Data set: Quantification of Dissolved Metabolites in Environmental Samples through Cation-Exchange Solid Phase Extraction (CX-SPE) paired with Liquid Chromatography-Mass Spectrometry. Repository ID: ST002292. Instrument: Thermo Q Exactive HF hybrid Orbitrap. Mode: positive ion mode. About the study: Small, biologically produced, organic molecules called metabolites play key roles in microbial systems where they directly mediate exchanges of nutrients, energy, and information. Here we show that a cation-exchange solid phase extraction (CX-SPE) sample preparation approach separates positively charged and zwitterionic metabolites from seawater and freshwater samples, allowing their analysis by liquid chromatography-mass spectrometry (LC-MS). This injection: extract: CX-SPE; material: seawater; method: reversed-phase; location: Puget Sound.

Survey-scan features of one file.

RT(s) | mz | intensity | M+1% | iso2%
40 | 268.847 | 2.7e5 | - | -
40 | 452.752 | 2.4e5 | - | -
40 | 528.771 | 2.3e5 | - | -
40 | 551.022 | 2.1e5 | - | -
40 | 448.758 | 2.1e5 | - | -
40 | 309.911 | 2.0e5 | - | -
40 | 553.019 | 1.9e5 | - | -
40 | 231.970 | 1.9e5 | - | -
40 | 438.729 | 1.8e5 | - | -
40 | 508.714 | 1.8e5 | - | -
40 | 336.834 | 1.7e5 | - | -
40 | 336.852 | 1.6e5 | - | -
40 | 112.896 | 8.2e4 | - | -
40 | 354.895 | 4.7e5 | - | -
40 | 252.046 | 4.2e5 | - | -
40 | 468.815 | 3.9e5 | - | -
40 | 437.102 | 3.8e5 | - | -
40 | 470.812 | 3.0e5 | - | -
40 | 222.868 | 2.9e5 | - | -
40 | 286.907 | 2.8e5 | - | -
40 | 503.092 | 2.7e5 | - | -
40 | 319.940 | 2.4e5 | - | -
40 | 124.898 | 2.3e5 | - | -
40 | 234.894 | 2.2e5 | - | -
40 | 126.896 | 2.2e5 | - | -
40 | 346.881 | 1.9e5 | - | -
40 | 224.865 | 1.9e5 | - | -
40 | 251.953 | 1.8e5 | - | -
40 | 434.101 | 1.6e5 | - | -
40 | 210.906 | 1.6e5 | - | -
40 | 150.932 | 1.3e5 | - | -
40 | 177.025 | 1.3e5 | - | -
40 | 280.890 | 1.3e5 | - | -
40 | 164.030 | 1.3e5 | - | -
40 | 197.981 | 1.2e5 | - | -
40 | 178.009 | 1.0e5 | - | -
40 | 199.991 | 1.0e5 | - | -
41 | 220.935 | 4.8e5 | - | -
41 | 288.922 | 4.5e5 | 30 | -
41 | 393.120 | 4.2e5 | - | -
41 | 488.873 | 3.8e5 | - | -
41 | 269.957 | 3.8e5 | - | -
41 | 513.121 | 2.9e5 | - | -
41 | 120.003 | 2.8e5 | - | -
41 | 154.059 | 2.2e5 | - | -
41 | 203.053 | 1.9e5 | - | -
41 | 191.040 | 1.7e5 | - | -
41 | 326.902 | 1.6e5 | - | -
41 | 152.947 | 1.4e5 | - | -
41 | 304.059 | 1.2e5 | - | -
41 | 520.083 | 4.3e5 | - | -
41 | 167.923 | 3.8e5 | - | -
41 | 192.024 | 1.2e5 | - | -
41 | 353.920 | 4.6e5 | - | -
41 | 213.036 | 4.0e5 | - | -
41 | 605.060 | 3.7e5 | - | -
41 | 606.788 | 3.7e5 | - | -
41 | 266.877 | 3.2e5 | - | -
41 | 148.994 | 3.2e5 | - | -
41 | 258.989 | 3.0e5 | - | -
41 | 350.850 | 2.4e5 | - | -
41 | 163.133 | 2.3e5 | - | -
41 | 175.119 | 2.1e5 | - | -
41 | 223.960 | 1.4e5 | - | -
41 | 291.909 | 1.3e5 | - | -
41 | 241.932 | 1.3e5 | - | -
41 | 209.201 | 1.0e5 | - | -
42 | 194.119 | 4.8e5 | - | -
42 | 152.029 | 4.3e5 | - | -
42 | 343.966 | 3.0e5 | - | -
42 | 438.898 | 2.9e5 | - | -
42 | 140.068 | 2.4e5 | - | -
42 | 435.828 | 2.3e5 | - | -
42 | 563.075 | 2.2e5 | - | -
42 | 178.059 | 2.2e5 | - | -
42 | 265.872 | 2.1e5 | - | -
42 | 141.066 | 2.1e5 | - | -
42 | 182.970 | 2.0e5 | - | -
42 | 136.062 | 1.8e5 | - | -
42 | 604.056 | 1.7e5 | - | -
42 | 227.916 | 1.7e5 | - | -
42 | 182.092 | 1.6e5 | - | -
42 | 298.014 | 1.5e5 | - | -
42 | 145.097 | 4.7e5 | - | -
42 | 461.120 | 4.7e5 | - | -
42 | 120.066 | 4.7e5 | - | -
42 | 103.051 | 4.6e5 | - | -
42 | 441.861 | 4.5e5 | - | -
42 | 152.046 | 4.4e5 | - | -
42 | 133.061 | 4.4e5 | - | -
42 | 360.969 | 4.1e5 | - | -
42 | 271.905 | 4.0e5 | - | -
42 | 166.053 | 3.8e5 | - | -
42 | 259.148 | 3.5e5 | - | -
42 | 397.910 | 3.4e5 | - | -
42 | 312.932 | 3.2e5 | - | -
42 | 192.087 | 2.8e5 | - | -
42 | 189.087 | 2.8e5 | - | -
42 | 546.098 | 2.5e5 | - | -
42 | 229.082 | 2.5e5 | - | -
42 | 224.113 | 2.4e5 | - | -
42 | 176.103 | 2.4e5 | - | -
42 | 198.124 | 2.4e5 | - | -
42 | 194.103 | 2.3e5 | - | -
42 | 478.098 | 2.3e5 | - | -
42 | 187.071 | 2.2e5 | - | -
42 | 142.061 | 2.1e5 | - | -
42 | 240.095 | 1.7e5 | - | -
42 | 268.981 | 1.6e5 | - | -
42 | 105.066 | 1.5e5 | - | -
42 | 519.078 | 1.5e5 | - | -
42 | 126.066 | 1.4e5 | - | -
42 | 464.128 | 1.3e5 | - | -
42 | 210.964 | 1.2e5 | - | -
42 | 365.106 | 1.1e5 | - | -
42 | 199.070 | 1.0e5 | - | -
42 | 206.102 | 4.4e5 | - | -
42 | 190.107 | 4.3e5 | - | -
42 | 128.071 | 3.8e5 | - | -
42 | 497.096 | 3.1e5 | - | -
42 | 379.150 | 2.9e5 | - | -
42 | 177.087 | 2.9e5 | - | -
42 | 231.098 | 2.8e5 | - | -
42 | 219.098 | 2.6e5 | - | -
42 | 120.102 | 2.4e5 | - | -
42 | 144.066 | 2.4e5 | - | -
42 | 445.947 | 2.4e5 | - | -
42 | 374.195 | 2.2e5 | - | -
42 | 204.087 | 2.0e5 | - | -
42 | 204.098 | 1.9e5 | - | -
42 | 541.085 | 1.7e5 | - | -
42 | 221.113 | 1.7e5 | - | -
42 | 243.109 | 1.7e5 | - | -
42 | 142.098 | 1.7e5 | - | -
42 | 90.092 | 1.7e5 | - | -
42 | 174.076 | 1.6e5 | - | -
42 | 134.045 | 1.5e5 | - | -
42 | 160.108 | 1.4e5 | - | -
42 | 232.093 | 1.3e5 | - | -
42 | 248.113 | 1.3e5 | - | -
42 | 263.124 | 1.3e5 | - | -
42 | 145.061 | 1.2e5 | - | -
42 | 103.087 | 1.2e5 | - | -
42 | 174.088 | 1.2e5 | - | -
42 | 262.888 | 1.2e5 | - | -
42 | 160.072 | 1.1e5 | - | -
42 | 235.093 | 1.1e5 | - | -
42 | 247.093 | 1.1e5 | - | -
42 | 222.097 | 1.1e5 | - | -
42 | 250.129 | 1.1e5 | - | -
42 | 447.231 | 1.0e5 | - | -
42 | 238.129 | 8.8e4 | - | -
42 | 201.087 | 3.1e5 | - | -
42 | 95.025 | 2.5e5 | - | -
42 | 333.129 | 2.3e5 | - | -
42 | 95.019 | 2.0e5 | - | -
42 | 136.097 | 2.0e5 | - | -
42 | 257.037 | 1.8e5 | - | -
42 | 289.971 | 1.7e5 | - | -
42 | 124.460 | 1.7e5 | - | -
42 | 254.010 | 1.3e5 | - | -
42 | 234.097 | 1.1e5 | - | -
42 | 214.906 | 1.0e5 | - | -
43 | 154.072 | 3.2e5 | - | -
43 | 375.038 | 2.5e5 | - | -
43 | 179.012 | 2.2e5 | - | -
43 | 238.086 | 1.6e5 | - | -
43 | 439.116 | 1.4e5 | - | -
43 | 262.926 | 1.4e5 | - | -
43 | 201.976 | 1.3e5 | - | -
43 | 125.105 | 1.3e5 | - | -
43 | 95.086 | 1.1e5 | - | -
43 | 183.074 | 1.1e5 | - | -
43 | 210.075 | 9.9e4 | - | -
43 | 202.014 | 3.8e5 | - | -
43 | 456.107 | 3.4e5 | - | -
43 | 191.103 | 3.3e5 | - | -
43 | 276.976 | 3.0e5 | - | -
43 | 216.094 | 2.8e5 | - | -
43 | 248.124 | 2.8e5 | - | -
43 | 192.123 | 2.7e5 | - | -
43 | 239.026 | 2.5e5 | - | -
43 | 119.084 | 2.0e5 | - | -
43 | 137.971 | 1.7e5 | - | -
43 | 217.082 | 1.7e5 | - | -
43 | 98.084 | 1.7e5 | - | -
43 | 182.048 | 1.6e5 | - | -
43 | 139.112 | 1.5e5 | - | -
43 | 136.047 | 1.4e5 | - | -
43 | 356.059 | 1.2e5 | - | -
43 | 186.185 | 9.4e4 | - | -
43 | 207.049 | 7.2e4 | - | -
43 | 241.179 | 4.6e5 | - | -
43 | 119.045 | 4.4e5 | - | -
43 | 247.193 | 4.2e5 | - | -
43 | 535.146 | 2.0e5 | - | -
43 | 217.572 | 1.8e5 | - | -
43 | 97.077 | 1.5e5 | - | -
43 | 125.109 | 1.5e5 | - | -
43 | 144.138 | 1.4e5 | - | -
43 | 168.025 | 1.3e5 | - | -
43 | 267.988 | 1.3e5 | - | -
43 | 540.101 | 1.2e5 | - | -
43 | 143.107 | 1.2e5 | - | -
43 | 235.166 | 1.1e5 | - | -
43 | 222.999 | 1.0e5 | - | -
43 | 229.093 | 9.8e4 | - | -
43 | 226.971 | 9.6e4 | - | -
43 | 235.169 | 8.0e4 | - | -
43 | 277.140 | 7.9e4 | - | -
44 | 185.067 | 4.2e5 | - | -
44 | 216.096 | 3.7e5 | - | -
44 | 180.989 | 2.8e5 | - | -
44 | 91.055 | 2.6e5 | - | -
44 | 246.007 | 2.4e5 | - | -
44 | 205.082 | 1.7e5 | - | -
44 | 530.191 | 1.6e5 | - | -
44 | 230.077 | 1.6e5 | - | -
44 | 229.179 | 1.4e5 | - | -
44 | 97.029 | 1.2e5 | - | -
44 | 163.962 | 1.2e5 | - | -
44 | 271.104 | 1.1e5 | - | -
44 | 223.165 | 9.0e4 | - | -
44 | 237.090 | 8.7e4 | - | -
44 | 151.144 | 3.4e5 | - | -
44 | 205.118 | 2.6e5 | - | -
44 | 116.052 | 2.4e5 | - | -
44 | 107.086 | 2.4e5 | - | -
44 | 128.057 | 2.0e5 | - | -
44 | 158.081 | 1.8e5 | - | -
44 | 233.089 | 1.8e5 | - | -
44 | 249.108 | 1.2e5 | - | -
44 | 260.124 | 1.2e5 | - | -
44 | 104.968 | 1.1e5 | - | -
44 | 305.932 | 1.0e5 | - | -
44 | 172.153 | 8.9e4 | - | -
44 | 199.975 | 3.7e5 | - | -
44 | 125.096 | 1.6e5 | - | -
44 | 131.045 | 1.3e5 | - | -
44 | 249.054 | 1.2e5 | - | -
44 | 119.086 | 1.1e5 | - | -
44 | 184.047 | 8.8e4 | - | -
44 | 153.128 | 8.8e4 | - | -
45 | 245.113 | 4.2e5 | - | -
45 | 98.985 | 3.7e5 | - | -
45 | 204.044 | 2.3e5 | - | -
45 | 170.097 | 2.1e5 | - | -
45 | 119.961 | 2.0e5 | - | -
45 | 181.645 | 1.7e5 | - | -
45 | 178.998 | 1.7e5 | - | -
45 | 163.001 | 1.7e5 | - | -
45 | 101.080 | 1.5e5 | - | -
45 | 230.114 | 1.4e5 | - | -
45 | 131.075 | 1.3e5 | - | -
45 | 220.954 | 1.3e5 | - | -
45 | 129.091 | 1.3e5 | - | -
45 | 109.065 | 1.0e5 | - | -
45 | 277.953 | 1.0e5 | - | -
45 | 277.103 | 1.0e5 | - | -
45 | 191.066 | 9.5e4 | - | -
45 | 257.970 | 8.2e4 | - | -
45 | 165.091 | 7.7e4 | - | -
45 | 347.145 | 2.4e5 | - | -
45 | 157.061 | 2.1e5 | - | -
45 | 259.093 | 1.8e5 | - | -
45 | 133.052 | 1.8e5 | - | -
45 | 243.098 | 1.7e5 | - | -
45 | 134.118 | 1.6e5 | - | -
45 | 168.066 | 1.5e5 | - | -
45 | 258.109 | 1.5e5 | - | -
45 | 273.108 | 1.4e5 | - | -
45 | 288.119 | 1.3e5 | - | -
45 | 262.129 | 1.2e5 | - | -
45 | 230.102 | 1.2e5 | - | -
45 | 260.088 | 1.0e5 | - | -
45 | 190.082 | 1.0e5 | - | -
45 | 162.087 | 9.6e4 | - | -
45 | 291.119 | 9.2e4 | - | -
45 | 301.103 | 9.1e4 | - | -
45 | 260.113 | 8.4e4 | - | -
45 | 259.104 | 7.6e4 | - | -
45 | 137.060 | 6.5e4 | - | -
45 | 187.006 | 4.0e5 | - | -
45 | 138.137 | 3.5e5 | - | -
45 | 93.138 | 3.0e5 | - | -
45 | 217.118 | 2.6e5 | - | -
45 | 238.965 | 2.3e5 | - | -
45 | 233.113 | 2.1e5 | - | -
45 | 170.081 | 2.1e5 | - | -
45 | 196.061 | 1.9e5 | - | -
45 | 200.103 | 1.8e5 | - | -
45 | 195.077 | 1.7e5 | - | -
45 | 218.102 | 1.6e5 | - | -
45 | 151.112 | 1.5e5 | - | -
45 | 150.965 | 1.2e5 | - | -
45 | 285.119 | 1.1e5 | - | -
45 | 198.076 | 1.1e5 | - | -
45 | 228.098 | 1.1e5 | - | -
45 | 187.003 | 9.3e4 | - | -
46 | 187.108 | 4.7e5 | - | -
46 | 119.992 | 3.7e5 | - | -
46 | 175.108 | 3.0e5 | - | -
46 | 258.153 | 2.9e5 | - | -
46 | 219.134 | 2.7e5 | - | -
46 | 204.123 | 2.1e5 | - | -
46 | 171.077 | 2.1e5 | - | -
46 | 220.118 | 2.1e5 | - | -
46 | 222.134 | 1.9e5 | - | -
46 | 200.092 | 1.7e5 | - | -
46 | 265.173 | 1.6e5 | - | -
46 | 232.129 | 1.5e5 | - | -
46 | 255.098 | 1.5e5 | - | -
46 | 242.114 | 1.3e5 | - | -
46 | 144.077 | 1.3e5 | - | -
46 | 186.019 | 1.3e5 | - | -
46 | 213.087 | 1.2e5 | - | -
46 | 244.129 | 1.2e5 | - | -
46 | 234.134 | 1.1e5 | - | -
46 | 112.040 | 1.0e5 | - | -
46 | 274.140 | 1.0e5 | - | -
46 | 160.061 | 1.0e5 | - | -
46 | 352.028 | 1.0e5 | - | -
46 | 244.118 | 9.9e4 | - | -
46 | 153.091 | 8.0e4 | - | -
46 | 137.130 | 7.9e4 | - | -
46 | 142.086 | 3.9e5 | - | -
46 | 279.040 | 2.9e5 | - | -
46 | 222.802 | 2.8e5 | - | -
46 | 215.103 | 2.2e5 | - | -
46 | 186.088 | 2.2e5 | - | -
46 | 202.082 | 1.8e5 | - | -
46 | 287.124 | 1.7e5 | - | -
46 | 257.113 | 1.6e5 | - | -
46 | 274.148 | 1.6e5 | - | -
46 | 255.021 | 1.6e5 | - | -
46 | 164.061 | 1.5e5 | - | -
46 | 115.948 | 1.5e5 | - | -
46 | 246.109 | 1.5e5 | - | -
46 | 225.087 | 1.3e5 | - | -
46 | 185.056 | 1.3e5 | - | -
46 | 272.124 | 1.3e5 | - | -
46 | 270.109 | 1.2e5 | - | -
46 | 228.105 | 1.1e5 | - | -
46 | 216.123 | 1.1e5 | - | -
46 | 122.097 | 1.0e5 | - | -
46 | 201.123 | 1.0e5 | - | -
46 | 136.018 | 4.2e5 | - | -
46 | 129.102 | 3.7e5 | - | -
46 | 114.067 | 3.7e5 | - | -
46 | 100.937 | 3.6e5 | - | -
46 | 180.380 | 3.4e5 | - | -
46 | 165.988 | 3.3e5 | - | -
46 | 172.956 | 3.1e5 | - | -
46 | 181.646 | 3.1e5 | - | -
46 | 115.964 | 1.7e5 | - | -
46 | 247.129 | 1.7e5 | - | -
46 | 246.134 | 1.7e5 | - | -
46 | 95.061 | 1.6e5 | - | -
46 | 229.118 | 1.6e5 | - | -
46 | 274.038 | 1.5e5 | - | -
46 | 141.091 | 1.1e5 | - | -
46 | 177.033 | 1.1e5 | - | -
46 | 157.047 | 1.0e5 | - | -
46 | 116.972 | 9.3e4 | - | -
46 | 90.917 | 8.0e4 | - | -
46 | 416.217 | 7.7e4 | - | -
46 | 140.068 | 3.9e5 | - | -
46 | 165.994 | 3.6e5 | - | -
46 | 142.071 | 3.3e5 | - | -
46 | 185.092 | 2.1e5 | - | -
46 | 112.076 | 2.1e5 | - | -
46 | 135.044 | 2.0e5 | - | -
46 | 170.973 | 1.9e5 | - | -
46 | 208.040 | 1.9e5 | - | -
46 | 171.035 | 1.4e5 | - | -
46 | 172.072 | 1.4e5 | - | -
46 | 274.103 | 1.3e5 | - | -
46 | 129.979 | 1.3e5 | - | -
46 | 199.030 | 1.3e5 | - | -
46 | 259.129 | 1.3e5 | - | -
46 | 132.004 | 1.3e5 | - | -
46 | 174.954 | 1.2e5 | - | -
46 | 202.039 | 1.2e5 | - | -
46 | 109.040 | 1.1e5 | - | -
46 | 131.930 | 1.0e5 | - | -
46 | 184.540 | 9.9e4 | - | -
46 | 171.006 | 8.7e4 | - | -
46 | 211.072 | 8.0e4 | - | -
46 | 289.139 | 7.6e4 | - | -
47 | 164.062 | 3.4e5 | - | -
47 | 278.027 | 3.3e5 | - | -
47 | 268.146 | 3.0e5 | - | -
47 | 102.536 | 2.4e5 | - | -
47 | 115.051 | 2.3e5 | - | -
47 | 146.980 | 2.3e5 | - | -
47 | 188.564 | 2.0e5 | - | -
47 | 112.018 | 1.8e5 | - | -
47 | 141.051 | 1.6e5 | - | -
47 | 140.951 | 1.2e5 | - | -
47 | 123.056 | 1.2e5 | - | -
